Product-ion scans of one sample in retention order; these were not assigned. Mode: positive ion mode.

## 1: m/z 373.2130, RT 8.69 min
313.180:100 295.170:50 314.182:23 161.098:13 189.093:12 267.180:10 296.170:10 313.226:8 227.142:8 277.161:6 253.121:6 337.182:6 173.096:5 147.083:5 199.111:5 211.111:5 225.123:5 163.113:5 159.080:5 109.099:5 315.185:4 201.126:4 285.188:4 355.198:4 271.132:4 283.170:3 106.090:3 268.269:3 297.168:3 119.083:3 149.095:3 109.065:2 107.085:2 197.132:2 121.104:2 278.161:2

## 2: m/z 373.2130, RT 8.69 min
313.180:100 295.169:56 314.182:17 296.172:15 189.092:15 161.097:14 267.172:12 277.160:10 187.113:8 227.144:7 271.135:7 285.190:6 355.190:6 199.112:6 337.179:6 253.126:6 159.081:6 255.142:5 253.153:5 243.133:5 173.094:5 211.109:4 149.095:3 119.081:3 283.170:3 278.160:3 185.096:3 268.178:3 143.090:3 315.187:3 249.159:3 239.113:3 201.130:3 200.116:3 171.078:3 145.100:3

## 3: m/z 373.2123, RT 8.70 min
313.179:100 295.169:50 314.182:25 189.091:17 161.094:13 267.176:12 277.161:11 296.171:10 253.122:9 227.142:7 159.084:6 199.115:6 211.111:6 147.080:6 271.136:6 337.177:5 187.112:5 285.184:5 163.115:5 143.087:4 173.097:4 109.101:4 249.162:4 239.106:4 355.190:4 171.080:3 225.128:3 283.172:3 169.101:3 137.097:3 255.137:3 190.096:3 159.116:3 185.093:3 162.097:3 175.077:3

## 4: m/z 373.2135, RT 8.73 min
313.180:100 295.170:56 314.184:25 189.092:15 277.159:13 267.177:12 296.173:11 161.098:10 227.142:7 253.123:7 337.177:6 211.114:6 159.081:6 173.096:6 285.183:6 199.112:5 225.128:5 163.114:5 355.189:5 239.107:4 187.112:4 271.134:4 171.081:4 243.137:3 255.137:3 201.127:3 283.170:3 315.193:3 143.085:3 107.084:3 185.100:2 121.100:2 190.098:2 200.117:2 147.080:2 119.087:2

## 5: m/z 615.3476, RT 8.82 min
335.162:100 395.182:82 336.168:23 396.186:21 317.148:16 295.166:8 243.135:7 313.181:7 311.168:4 133.066:3 267.174:3 314.183:3 173.136:3 335.236:3 318.150:2 373.205:2 397.185:2

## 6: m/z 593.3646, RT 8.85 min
313.179:100 295.169:78 373.200:54 314.182:23 355.188:19 296.171:17 337.176:15 374.203:14 133.064:13 189.091:12 203.144:11 277.160:11 121.101:8 267.177:7 591.331:7 297.153:7 161.095:7 253.121:6 211.112:6 338.179:5 285.184:5 187.110:5 163.112:5 199.109:4 356.193:4 107.050:4 271.141:4 335.157:4 175.149:4 395.185:4 201.130:3 297.185:3 105.071:3 229.122:3 213.128:3 204.147:3

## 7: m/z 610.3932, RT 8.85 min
313.180:100 295.169:97 373.199:41 203.143:37 296.172:26 133.065:22 314.182:19 277.158:15 107.048:12 189.091:11 374.203:11 355.190:10 337.179:9 109.102:7 267.173:7 278.163:5 159.082:5 161.097:5 183.118:5 147.081:5 285.184:5 253.122:4 204.147:4 227.145:4 135.081:3 187.115:3 211.114:3 271.138:3 265.156:3 201.128:3 105.071:3 239.105:3 134.067:3 199.111:2 297.177:2 295.136:2

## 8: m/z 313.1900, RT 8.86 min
295.166:100 121.103:62 267.176:58 161.099:53 225.130:40 211.111:35 159.077:28 199.115:23 183.120:22 107.084:22 139.110:21 253.170:21 175.116:20 187.111:20 147.079:19 213.128:19 135.078:19 189.095:19 257.106:18 185.135:18 121.066:17 94.076:17 277.159:17 162.102:17 199.154:16 145.102:16 163.109:16 119.088:15 185.094:15 207.120:15 123.082:14 157.101:14 171.114:13 83.050:13 259.150:13 193.087:12

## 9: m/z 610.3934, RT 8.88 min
295.169:100 313.180:96 373.201:44 203.144:39 133.065:29 296.173:22 314.183:20 107.049:14 277.158:13 189.092:11 374.205:11 267.173:10 355.191:10 337.178:8 109.101:8 147.080:8 253.122:6 161.095:6 204.146:5 183.117:4 265.157:3 285.183:3 105.069:3 199.110:3 211.110:3 278.160:3 163.113:3 249.161:3 225.127:3 283.170:3 297.174:3 137.099:3 338.182:2 121.099:2 134.069:2 175.149:2

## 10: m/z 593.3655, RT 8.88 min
313.180:100 295.169:61 373.201:47 314.185:23 337.180:14 296.172:13 355.188:13 121.101:12 374.203:11 277.159:11 133.064:9 189.090:8 267.176:7 203.142:7 211.112:5 163.114:5 285.184:5 187.116:5 107.049:4 253.158:4 161.098:4 271.133:4 315.189:4 253.118:4 199.113:3 229.122:3 297.155:3 119.083:3 109.100:3 227.141:3 93.070:3 107.085:3 137.094:3 356.193:3 338.183:3 235.147:3

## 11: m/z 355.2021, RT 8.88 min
313.181:100 295.171:53 121.100:24 314.186:21 253.126:20 277.161:18 271.134:17 319.298:13 159.080:12 267.172:12 97.101:12 225.132:11 296.173:10 161.097:10 143.088:10 201.126:10 211.113:10 111.114:9 336.321:9 95.086:8 337.175:8 313.224:7 253.162:7 235.148:7 279.136:6 213.125:6 301.288:6 171.084:6 199.113:6 173.098:6 297.148:6 337.318:5 249.163:5 203.114:5 149.098:5 251.139:5

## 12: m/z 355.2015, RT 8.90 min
313.178:100 295.168:54 314.183:24 296.169:20 337.178:17 211.115:16 121.101:16 277.160:15 336.321:14 161.096:13 199.112:12 97.101:12 267.177:11 319.300:11 253.120:10 119.086:10 173.093:8 187.115:8 123.117:8 271.130:8 241.121:7 163.114:7 159.082:7 226.134:7 255.134:7 109.064:7 227.144:6 297.144:6 253.157:6 183.112:6 175.106:6 235.149:6 319.180:6 297.165:6 279.133:6 301.287:5

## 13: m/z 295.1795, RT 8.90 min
225.127:100 277.158:90 183.115:67 249.161:58 251.144:58 267.173:48 199.120:39 181.105:32 207.120:32 209.104:31 221.133:30 235.114:28 262.134:27 197.094:24 249.129:23 265.158:22 237.122:21 226.127:21 173.097:21 147.080:20 238.142:20 185.093:19 268.173:19 225.090:18 131.082:18 247.109:17 253.125:17 170.104:15 250.163:15 109.063:15 135.084:15 239.112:15 167.094:15 195.116:15 215.106:15 259.143:14

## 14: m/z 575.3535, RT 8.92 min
295.170:100 203.143:67 133.065:49 313.179:45 107.048:23 296.171:22 147.081:13 277.157:12 204.150:9 314.184:8 105.069:6 175.150:6 109.101:5 265.156:5 134.067:4 337.182:4 267.173:4 161.096:4 183.119:3 249.164:3 245.152:3 211.099:2 297.173:2 135.077:2 108.051:2 355.192:2 353.174:2

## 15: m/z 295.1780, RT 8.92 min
277.157:100 183.119:54 267.179:52 199.116:50 249.161:50 225.130:45 251.143:39 211.111:38 265.155:38 223.114:32 249.127:31 173.093:29 278.164:25 207.117:25 259.142:25 264.154:24 253.159:24 235.112:23 195.116:22 268.180:22 237.127:22 197.099:21 250.171:19 234.143:19 267.140:18 197.130:18 209.114:18 159.120:17 187.110:17 266.171:17 236.156:17 239.112:17 280.142:17 210.107:16 147.081:16 194.104:16

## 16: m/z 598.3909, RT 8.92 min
295.169:100 313.180:96 191.143:59 373.201:49 296.172:21 314.183:21 107.048:19 277.160:14 355.190:11 189.093:11 374.204:11 337.180:11 267.174:8 192.147:7 161.096:7 227.143:5 183.117:5 278.166:4 253.125:4 121.100:4 199.112:3 265.158:3 97.101:3 211.111:3 315.186:3 331.196:3 187.113:2 285.181:2 297.178:2 239.104:2 271.136:2 135.083:2 283.165:2 249.169:2

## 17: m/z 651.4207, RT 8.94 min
295.170:100 339.176:81 357.188:80 203.145:52 417.212:40 355.181:35 338.177:30 277.154:22 356.189:21 313.188:21 337.181:21 109.100:15 373.215:15 619.344:13 309.175:12 133.066:12 398.195:12 153.080:10 321.167:9 219.095:9 232.930:9 296.134:9 416.214:9 216.121:8 267.050:8 354.171:8 173.095:8 201.124:7 325.173:7 283.061:7 245.109:7 102.093:7 223.112:7 209.136:6 105.090:6 154.078:6

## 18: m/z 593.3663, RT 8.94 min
313.180:100 295.170:64 373.200:43 121.101:19 314.184:19 355.189:19 337.180:15 296.174:14 133.065:11 189.091:11 203.144:10 277.160:10 374.205:9 267.175:8 297.148:8 163.112:7 161.097:6 199.111:5 147.081:5 356.193:4 227.142:4 107.047:4 253.124:4 285.183:4 279.136:4 109.064:4 338.182:4 119.085:4 271.132:4 159.081:3 253.161:3 187.113:3 315.189:3 173.094:3 229.126:3 211.111:3

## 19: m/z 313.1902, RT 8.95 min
295.168:100 121.101:79 267.175:48 199.112:42 187.111:30 159.080:29 171.118:29 163.112:27 161.096:26 225.128:25 211.109:23 253.158:23 277.161:21 93.070:21 296.173:20 149.095:20 173.095:20 226.135:19 253.122:19 209.133:18 271.129:18 285.181:18 129.068:18 229.123:17 147.079:17 239.143:16 227.142:16 173.132:16 95.085:16 121.065:16 119.088:15 175.074:14 185.097:14 187.073:13 237.137:13 207.114:13

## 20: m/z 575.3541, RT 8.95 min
295.170:100 203.144:86 133.065:58 313.179:47 107.049:30 296.172:23 204.147:13 277.159:13 314.183:13 147.081:11 109.102:10 183.118:9 175.148:6 134.068:5 265.158:4 119.048:4 249.164:4 337.182:4 278.165:4 267.174:3 297.177:3 253.124:3 105.069:3 239.141:2 91.053:2 161.097:2 135.080:2

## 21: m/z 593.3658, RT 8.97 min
313.181:100 295.170:70 373.201:49 314.183:21 355.191:20 121.100:18 337.180:17 277.161:13 296.173:13 133.065:11 374.203:11 203.143:11 189.091:10 267.177:9 161.095:7 297.149:7 163.112:7 147.081:6 107.049:4 356.193:4 285.185:4 253.124:4 338.184:4 271.133:4 187.112:4 159.081:4 211.112:3 227.143:3 199.114:3 119.086:3 173.097:3 109.064:3 259.138:3 265.160:3 225.130:3 205.087:3

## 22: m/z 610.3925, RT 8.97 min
313.181:100 295.170:97 373.201:49 203.144:44 133.065:29 314.184:22 296.173:22 107.049:13 277.159:13 374.205:12 189.092:11 355.192:11 267.175:9 337.181:9 147.080:7 311.165:7 204.147:6 161.097:6 265.160:5 253.122:5 109.101:5 183.118:4 285.185:4 159.082:3 121.101:3 283.172:3 271.133:3 225.128:3 199.112:3 227.145:3 293.154:3 249.164:3 187.112:3 211.113:3 175.148:3 134.068:3

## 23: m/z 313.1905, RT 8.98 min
295.168:100 121.101:94 267.175:82 225.128:45 119.086:44 159.081:44 199.110:40 161.095:39 227.141:39 147.083:39 253.161:35 163.114:35 253.124:34 285.187:32 93.070:29 215.109:25 271.133:25 211.110:24 201.130:24 257.119:22 277.156:22 226.132:21 296.175:20 135.079:19 122.104:19 171.075:19 175.074:19 143.086:18 169.103:18 175.111:18 237.133:17 173.133:17 91.052:16 173.096:16 187.112:16 187.076:16

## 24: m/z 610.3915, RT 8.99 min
313.180:100 295.170:100 373.202:52 203.144:47 133.065:30 296.173:23 314.184:22 107.049:14 374.204:14 277.159:13 311.165:12 189.091:11 355.190:9 337.181:9 267.174:8 147.081:8 204.147:8 161.096:7 265.158:6 253.123:6 293.154:5 283.169:5 109.101:4 199.112:4 183.117:4 285.184:4 175.149:4 134.068:3 121.101:3 225.126:3 227.143:3 278.163:3 159.080:3 187.112:3 315.186:3 211.111:3

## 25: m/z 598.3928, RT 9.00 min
313.180:100 295.170:95 191.143:57 373.202:47 296.175:22 314.183:22 107.048:20 374.207:13 277.160:13 189.092:10 355.190:9 267.174:8 337.179:7 192.146:6 285.184:5 253.122:5 161.098:4 297.178:4 315.184:4 227.144:4 265.159:4 271.134:3 183.118:3 159.081:3 173.096:3 225.126:3 211.110:3 249.166:2 121.100:2 338.183:2 137.095:2 237.127:2 279.135:2 187.110:2

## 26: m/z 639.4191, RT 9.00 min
295.170:100 313.182:60 296.174:37 203.146:34 373.198:27 357.185:25 417.207:20 133.062:19 337.180:16 147.081:15 277.155:15 293.152:14 374.210:13 161.098:11 177.090:10 189.081:9 229.124:9 311.161:8 345.172:8 575.328:7 356.191:7 271.134:7 355.190:7 338.180:7 207.115:7 233.106:6 121.066:6 157.104:6 191.141:6 239.149:6 314.179:6 359.182:6 279.135:6 105.073:6 283.169:5 418.229:5

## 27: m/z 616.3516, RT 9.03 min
335.162:100 395.182:89 396.187:21 336.167:20 317.154:14 295.170:12 313.180:8 243.133:6 397.188:5 318.154:4 337.169:4 203.143:3 353.173:3 133.064:3 314.182:3 277.162:2

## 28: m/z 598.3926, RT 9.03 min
313.180:100 295.169:93 191.144:58 373.200:38 107.049:23 314.181:23 296.172:22 355.189:12 192.145:11 374.201:11 277.160:10 267.177:8 189.092:6 337.180:6 227.149:6 253.120:5 183.121:5 356.195:5 159.083:5 315.185:4 283.175:4 338.180:4 173.093:4 225.128:3 235.115:3 285.184:3 249.169:3 121.102:3 199.111:2 243.138:2 121.064:2 137.094:2 271.128:2 375.208:2 161.093:2 143.089:2

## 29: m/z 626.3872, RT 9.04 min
311.165:100 293.153:44 203.143:25 133.065:24 312.168:24 265.158:21 283.169:19 329.176:14 371.185:12 275.142:10 247.148:9 107.048:8 313.179:8 223.112:8 294.157:8 237.164:7 295.169:7 161.096:6 204.147:6 147.081:6 251.145:5 251.108:5 109.101:5 171.079:5 233.132:5 189.094:5 215.110:4 195.119:4 209.097:4 157.103:4 199.114:3 207.104:3 107.085:3 227.106:3 145.099:3 373.196:3

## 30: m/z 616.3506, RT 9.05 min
335.162:100 395.183:86 396.187:21 336.164:20 295.169:12 317.154:11 243.135:11 313.180:7 318.153:4 337.166:4 397.191:4 133.064:3 353.171:2 203.142:2

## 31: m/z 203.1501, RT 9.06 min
133.064:100 107.049:51 105.068:26 147.080:25 134.072:6 119.088:6 91.053:5 109.100:5 161.097:4 119.048:3 108.052:2 117.071:2 175.151:2

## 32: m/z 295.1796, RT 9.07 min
277.161:100 267.172:54 265.160:30 225.125:27 211.115:27 251.140:26 183.116:26 185.096:21 249.164:20 223.115:20 199.111:18 239.107:17 253.123:17 221.133:17 237.130:16 262.137:16 209.132:15 207.124:15 187.110:14 219.115:14 197.096:14 161.096:13 145.103:12 167.084:11 169.101:11 235.148:11 159.117:10 250.166:10 157.103:10 105.069:10 259.151:10 194.111:10 143.087:10 193.100:10 244.126:9 173.097:9

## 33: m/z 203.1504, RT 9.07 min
133.065:100 107.048:40 105.069:27 147.082:23 134.068:10 109.100:6 91.055:5 119.084:3 148.080:2 161.102:2 132.058:2

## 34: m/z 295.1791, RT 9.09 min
277.160:100 267.177:57 225.129:45 249.164:45 265.161:37 253.124:34 251.144:31 199.112:31 211.111:25 183.119:22 223.111:21 227.139:20 237.129:19 253.159:18 197.098:17 161.101:16 259.149:16 278.163:16 235.147:16 209.135:15 145.097:14 195.116:14 185.095:14 135.081:14 221.134:14 173.097:14 239.103:14 197.134:13 105.069:13 193.102:12 250.165:12 207.115:12 262.139:12 159.080:12 187.111:12 226.134:12

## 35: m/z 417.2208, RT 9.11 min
295.170:100 357.187:84 227.130:40 153.055:34 358.189:23 356.191:21 339.174:20 277.158:19 171.066:18 359.180:18 283.189:17 296.172:17 267.173:17 337.177:10 233.096:10 399.200:9 253.124:8 239.102:7 199.114:7 339.254:7 313.183:6 211.111:6 154.058:5 278.160:5 225.129:5 340.182:5 123.078:5 243.137:4 232.100:4 269.135:4 325.199:4 161.096:4 234.099:4 159.116:4 279.141:4 183.116:4

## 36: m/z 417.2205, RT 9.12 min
357.188:100 295.168:88 227.128:62 153.055:58 358.190:32 296.170:22 283.194:22 356.190:22 171.078:20 359.183:18 233.099:17 339.176:16 277.159:14 267.176:12 199.115:11 399.275:10 339.251:10 187.114:10 337.180:10 228.133:10 338.180:9 253.124:8 159.081:8 313.177:8 225.128:7 340.181:7 399.195:7 269.137:7 173.098:6 154.061:6 207.119:5 325.199:5 119.087:5 383.331:5 239.107:5 357.257:5

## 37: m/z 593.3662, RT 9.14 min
313.180:100 295.170:76 133.065:40 373.201:39 203.144:29 355.190:19 314.182:18 107.048:17 337.180:16 121.101:14 296.172:14 147.081:10 277.157:10 293.153:10 267.175:9 374.207:8 189.090:8 297.149:7 311.165:7 163.112:6 265.159:6 204.147:6 161.096:6 109.101:5 199.114:5 253.121:4 253.158:4 134.066:4 175.148:4 119.086:4 159.080:4 211.112:3 109.063:3 356.193:3 183.118:3 227.144:3

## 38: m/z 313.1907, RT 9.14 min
121.101:100 295.168:96 199.114:59 267.173:46 147.080:44 187.110:40 173.094:34 211.112:33 227.141:32 161.094:32 225.130:30 209.130:29 253.118:26 145.100:26 215.104:26 183.117:24 285.185:23 296.173:23 107.085:22 143.085:22 185.094:21 119.085:21 266.164:21 175.109:21 201.126:20 162.104:19 237.128:19 159.078:18 163.075:18 200.118:18 229.119:18 271.166:18 271.133:17 226.135:17 251.139:15 123.080:15

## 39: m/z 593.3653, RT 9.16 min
313.180:100 295.170:81 133.064:51 373.201:35 203.142:32 314.183:20 296.174:19 107.049:17 293.155:15 355.191:14 189.092:12 337.180:12 121.100:12 277.159:11 311.165:10 147.081:10 175.149:10 265.159:9 374.203:8 105.069:7 161.096:7 267.172:7 109.102:7 253.122:6 297.151:6 204.146:5 175.076:5 163.114:5 294.157:5 119.085:5 134.068:5 279.136:4 283.170:4 312.169:4 211.113:4 285.183:4

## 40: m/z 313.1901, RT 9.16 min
295.171:100 121.100:79 267.173:54 225.129:48 226.138:41 119.084:40 157.102:36 183.116:30 171.113:30 199.114:27 83.057:25 173.134:25 268.188:24 227.141:22 285.184:22 121.067:22 159.084:21 211.109:21 161.094:20 229.122:20 277.154:20 253.154:20 297.265:20 197.100:19 239.104:19 271.135:18 253.123:18 137.100:17 187.119:17 201.121:17 145.101:16 161.139:16 147.080:16 243.133:16 224.146:16 270.142:16

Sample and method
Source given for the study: eudicotyledons
Instrument: Maxis II q-TOF
Preparation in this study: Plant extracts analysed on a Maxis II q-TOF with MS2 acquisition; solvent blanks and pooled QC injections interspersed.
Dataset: Various plant parts
Accession: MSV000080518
